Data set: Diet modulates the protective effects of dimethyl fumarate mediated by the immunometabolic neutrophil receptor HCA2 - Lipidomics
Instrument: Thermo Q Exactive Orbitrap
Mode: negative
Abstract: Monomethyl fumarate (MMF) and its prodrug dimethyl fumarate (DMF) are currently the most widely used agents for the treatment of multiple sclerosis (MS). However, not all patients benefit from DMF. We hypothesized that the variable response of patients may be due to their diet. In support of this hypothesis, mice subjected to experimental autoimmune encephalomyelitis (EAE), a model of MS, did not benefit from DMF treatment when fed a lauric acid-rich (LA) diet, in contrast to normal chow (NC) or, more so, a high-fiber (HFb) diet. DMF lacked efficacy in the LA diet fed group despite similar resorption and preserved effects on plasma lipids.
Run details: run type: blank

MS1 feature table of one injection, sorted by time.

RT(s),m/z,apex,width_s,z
2179,741.732,1.8e4,14,-
2179,1042.810,1.7e4,11,-
2179,671.882,1.7e4,12,-
2179,959.711,1.4e4,11,-
2180,688.741,2.4e4,32,-
2180,1182.958,2.3e4,14,-
2180,519.150,1.7e4,32,-
2180,769.764,1.3e4,8,-
2181,855.617,2.5e4,90,-
2181,964.742,2.2e4,25,-
2181,1155.930,2.1e4,23,-
2181,873.620,2.0e4,17,-
2181,497.813,1.9e4,8,-
2181,692.447,1.9e4,13,-
2181,997.322,1.9e4,5,-
2181,1158.769,1.9e4,11,-
2181,636.760,1.8e4,9,-
2181,970.884,1.5e4,13,-
2183,656.716,2.4e4,25,-
2183,448.873,2.4e4,38,-
2183,572.852,2.3e4,60,-
2183,380.921,2.1e4,60,-
2183,586.868,1.8e4,8,-
2183,970.830,1.7e4,7,-
2183,1365.975,1.4e4,17,-
2184,923.823,1.6e4,12,-
2184,840.635,1.5e4,23,-
2185,976.765,2.2e4,24,-
2185,1419.759,1.7e4,8,-
2185,818.833,1.6e4,12,-
2187,650.776,2.5e4,19,-
2187,1223.024,2.4e4,13,-
2187,1163.806,2.2e4,19,-
2187,986.878,2.0e4,18,-
2187,772.803,1.9e4,9,-
2187,1127.900,1.8e4,8,-
2187,603.896,1.5e4,30,-
2188,636.828,2.1e4,12,-
2188,1353.747,2.0e4,12,-
2188,1211.993,2.0e4,8,-
2188,768.900,1.9e4,13,-
2188,1305.112,1.8e4,25,-
2188,919.810,1.8e4,9,-
2189,910.677,2.7e4,47,-
2189,1109.897,2.2e4,14,-
2189,1039.817,2.0e4,12,-
2189,860.567,1.9e4,11,-
2189,1101.799,1.6e4,12,-
2189,379.156,1.5e4,14,-
2189,906.068,1.4e4,12,-
2191,297.153,2.3e4,61,-
2191,876.865,2.3e4,14,-
2191,719.860,2.2e4,9,-
2191,840.791,2.1e4,22,-
2191,669.368,2.1e4,36,-
2191,845.588,1.9e4,37,-
2191,497.788,1.7e4,19,-
2192,1095.817,2.7e4,15,-
2193,1124.768,2.2e4,21,-
2193,614.870,1.7e4,27,-
2193,1008.780,1.6e4,13,-
2195,889.602,2.1e4,5,-
2195,480.955,2.1e4,8,-
2195,1038.323,2.1e4,11,-
2195,673.414,1.8e4,13,-
2195,851.824,1.5e4,12,-
2196,1408.734,2.6e4,13,-
2196,896.836,2.4e4,11,-
2196,1150.799,2.3e4,10,-
2197,1249.049,2.6e4,19,-
2197,519.150,2.0e4,7,-
2197,971.830,1.8e4,8,-
2197,595.860,1.7e4,9,-
2199,571.870,2.2e4,10,-
2199,1192.755,2.0e4,7,-
2199,735.460,2.0e4,5,-
2207,1263.762,2.7e4,12,-
2211,809.852,2.2e4,7,-
2211,877.840,2.1e4,7,-
2213,732.875,2.8e4,16,-
2213,646.859,2.7e4,13,-
2213,714.846,2.6e4,6,-
2213,644.903,2.6e4,10,-
2213,786.847,2.5e4,14,-
2213,578.872,2.3e4,22,-
2213,673.878,2.2e4,14,-
2214,854.834,2.3e4,13,-
2214,679.851,2.1e4,8,-
2214,537.903,1.9e4,19,-
2214,611.864,1.8e4,18,-
2214,1004.824,1.7e4,6,-
2214,748.846,1.7e4,10,-
2214,543.876,1.6e4,18,-
2214,639.859,1.3e4,11,-
2215,367.908,1.7e4,13,-
2215,408.908,1.5e4,10,-
2217,435.896,1.4e4,22,-
2220,475.889,1.2e4,23,-
2222,510.884,1.6e4,22,-
2248,395.783,1.3e4,28,-
